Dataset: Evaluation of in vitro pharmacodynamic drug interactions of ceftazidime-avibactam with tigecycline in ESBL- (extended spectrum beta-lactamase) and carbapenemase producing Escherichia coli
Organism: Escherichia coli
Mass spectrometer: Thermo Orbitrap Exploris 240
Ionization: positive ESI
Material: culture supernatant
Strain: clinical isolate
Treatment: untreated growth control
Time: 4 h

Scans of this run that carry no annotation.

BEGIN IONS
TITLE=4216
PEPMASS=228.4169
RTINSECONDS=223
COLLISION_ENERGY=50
70.0650 100
211.1439 3
END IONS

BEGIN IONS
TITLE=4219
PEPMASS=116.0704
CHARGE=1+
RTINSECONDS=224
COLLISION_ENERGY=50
70.0650 100
116.0705 19
END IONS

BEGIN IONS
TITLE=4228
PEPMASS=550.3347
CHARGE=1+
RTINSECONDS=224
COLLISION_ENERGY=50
228.4216 100
60.0525 59
64.8074 49
292.9942 48
59.3476 46
144.6363 45
END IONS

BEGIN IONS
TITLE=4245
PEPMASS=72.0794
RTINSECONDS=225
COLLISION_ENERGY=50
55.0542 100
72.0807 84
57.0572 15
END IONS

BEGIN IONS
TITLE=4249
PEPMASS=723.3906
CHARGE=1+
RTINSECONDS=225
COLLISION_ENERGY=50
86.0964 100
136.0762 28
231.1706 17
182.0811 14
269.1133 11
429.2084 9
223.1110 8
501.8848 8
197.1308 8
415.7723 7
157.8820 7
86.9693 7
END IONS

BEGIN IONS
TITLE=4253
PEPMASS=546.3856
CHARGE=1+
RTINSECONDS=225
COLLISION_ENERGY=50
72.0808 100
70.0650 71
94.0917 54
220.1506 53
127.8355 49
END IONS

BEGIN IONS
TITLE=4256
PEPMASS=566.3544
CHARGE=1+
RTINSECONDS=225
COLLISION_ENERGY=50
228.4174 100
164.9061 7
169.9768 7
102.7576 6
558.1476 6
101.8385 6
228.3921 6
150.7950 6
139.5129 6
END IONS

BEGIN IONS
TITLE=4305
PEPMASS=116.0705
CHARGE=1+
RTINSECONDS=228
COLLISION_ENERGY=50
70.0650 100
116.0705 19
END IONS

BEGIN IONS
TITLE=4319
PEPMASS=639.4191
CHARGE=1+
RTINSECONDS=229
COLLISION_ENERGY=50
70.0650 100
130.0973 47
112.0866 21
228.3979 12
228.4458 12
228.3480 5
228.4973 3
72.1316 3
80.1929 3
105.4204 3
END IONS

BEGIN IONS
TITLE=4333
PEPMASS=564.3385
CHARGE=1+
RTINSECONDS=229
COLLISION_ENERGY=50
70.0652 100
77.9383 41
113.9598 39
394.7558 38
79.0338 37
END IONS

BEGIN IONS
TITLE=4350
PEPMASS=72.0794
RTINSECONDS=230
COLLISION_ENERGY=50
55.0541 100
72.0807 85
57.0572 14
END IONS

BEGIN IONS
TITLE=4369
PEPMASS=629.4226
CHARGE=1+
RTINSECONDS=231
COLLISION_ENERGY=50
228.4105 100
70.0651 73
170.3053 34
169.1332 33
94.5067 32
363.0690 31
END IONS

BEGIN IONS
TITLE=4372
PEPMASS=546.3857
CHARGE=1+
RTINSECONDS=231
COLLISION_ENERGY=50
228.4279 100
228.3963 34
70.0653 16
300.6604 16
120.5828 14
59.4913 14
213.0911 14
139.5919 13
271.0891 13
96.4417 12
END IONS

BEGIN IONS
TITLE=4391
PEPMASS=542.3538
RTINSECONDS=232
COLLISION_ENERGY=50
228.4173 100
70.0650 21
228.4658 19
228.3673 18
256.7769 16
165.6909 16
153.6645 16
85.7766 15
175.3967 14
132.9003 14
END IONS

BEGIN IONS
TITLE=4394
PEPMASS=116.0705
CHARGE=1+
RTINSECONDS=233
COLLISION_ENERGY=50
70.0650 100
116.0705 21
END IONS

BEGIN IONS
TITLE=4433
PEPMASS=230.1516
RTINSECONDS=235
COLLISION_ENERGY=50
70.0650 100
71.0683 53
86.0963 5
END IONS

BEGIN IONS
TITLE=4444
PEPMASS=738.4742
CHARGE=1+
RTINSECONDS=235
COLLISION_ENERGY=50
228.4398 100
228.3889 90
213.1236 37
228.3382 26
228.4902 23
100.4816 22
228.2905 19
169.2898 19
END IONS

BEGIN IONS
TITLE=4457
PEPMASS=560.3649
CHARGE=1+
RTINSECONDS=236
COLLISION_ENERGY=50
70.0651 100
229.1551 32
86.0965 28
97.9924 25
END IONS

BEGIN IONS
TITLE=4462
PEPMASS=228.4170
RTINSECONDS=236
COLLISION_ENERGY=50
70.0650 100
END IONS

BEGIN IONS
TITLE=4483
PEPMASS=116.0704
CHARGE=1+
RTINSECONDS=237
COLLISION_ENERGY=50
70.0650 100
116.0705 20
END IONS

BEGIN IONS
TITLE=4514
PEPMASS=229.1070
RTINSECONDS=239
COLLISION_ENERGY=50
70.0650 100
END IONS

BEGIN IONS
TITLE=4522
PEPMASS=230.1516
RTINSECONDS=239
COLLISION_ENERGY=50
70.0650 100
71.0683 54
END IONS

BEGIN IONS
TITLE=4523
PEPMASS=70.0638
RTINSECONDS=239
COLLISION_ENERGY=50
70.0650 100
43.0541 1
68.0493 1
END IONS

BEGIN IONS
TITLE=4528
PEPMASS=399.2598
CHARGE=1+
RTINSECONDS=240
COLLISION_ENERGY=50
70.0649 100
196.0731 11
72.0806 10
154.8786 10
END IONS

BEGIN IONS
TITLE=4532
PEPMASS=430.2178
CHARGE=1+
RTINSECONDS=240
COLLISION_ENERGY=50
70.0652 100
86.0961 51
72.0808 40
94.0067 29
END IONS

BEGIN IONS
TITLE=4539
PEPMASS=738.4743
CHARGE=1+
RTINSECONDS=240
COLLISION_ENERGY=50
228.4041 100
213.1241 64
228.4365 61
79.8515 17
94.5343 16
END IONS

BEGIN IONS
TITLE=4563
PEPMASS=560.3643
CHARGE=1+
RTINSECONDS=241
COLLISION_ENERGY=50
228.4165 100
70.0649 86
229.1543 26
186.3328 18
62.3266 15
END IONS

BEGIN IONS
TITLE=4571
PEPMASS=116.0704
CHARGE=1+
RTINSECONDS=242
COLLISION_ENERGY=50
70.0650 100
116.0705 19
END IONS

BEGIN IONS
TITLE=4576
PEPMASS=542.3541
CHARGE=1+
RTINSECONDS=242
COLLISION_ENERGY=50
228.4102 100
70.0652 13
212.2842 8
99.3774 8
367.2067 7
367.5784 7
172.7967 7
126.3857 7
END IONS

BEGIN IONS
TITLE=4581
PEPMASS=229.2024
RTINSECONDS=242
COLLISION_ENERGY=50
70.0650 100
END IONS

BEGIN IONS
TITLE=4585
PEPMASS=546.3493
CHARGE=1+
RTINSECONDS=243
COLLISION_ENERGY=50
70.0650 100
252.0010 44
81.0582 39
63.9118 38
END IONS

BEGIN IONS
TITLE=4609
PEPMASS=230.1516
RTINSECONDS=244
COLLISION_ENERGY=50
70.0650 100
71.0683 52
END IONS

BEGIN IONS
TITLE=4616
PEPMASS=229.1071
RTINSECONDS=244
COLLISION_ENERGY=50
70.0650 100
END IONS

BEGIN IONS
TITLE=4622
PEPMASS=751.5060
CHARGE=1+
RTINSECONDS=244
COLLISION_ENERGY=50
213.1231 100
116.0706 26
171.1497 15
394.9308 13
166.8765 13
390.7935 12
391.3395 11
END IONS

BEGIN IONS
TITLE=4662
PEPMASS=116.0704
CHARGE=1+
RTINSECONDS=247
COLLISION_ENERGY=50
70.0650 100
116.0705 19
END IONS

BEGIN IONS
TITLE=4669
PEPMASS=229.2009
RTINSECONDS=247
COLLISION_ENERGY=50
70.0650 100
END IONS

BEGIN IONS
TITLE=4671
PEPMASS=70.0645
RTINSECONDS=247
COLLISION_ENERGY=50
70.0650 100
68.0494 1
43.0541 1
41.0385 1
END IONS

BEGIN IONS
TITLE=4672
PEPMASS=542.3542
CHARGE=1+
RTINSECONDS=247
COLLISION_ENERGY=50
228.4175 100
70.0650 12
79.3765 7
192.4067 7
74.1881 7
END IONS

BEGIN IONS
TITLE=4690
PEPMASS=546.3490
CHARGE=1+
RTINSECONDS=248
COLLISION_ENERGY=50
228.4166 100
70.0652 37
59.4878 11
308.7534 10
110.7288 10
END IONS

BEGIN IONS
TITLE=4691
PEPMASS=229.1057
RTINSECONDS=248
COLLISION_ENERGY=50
70.0650 100
END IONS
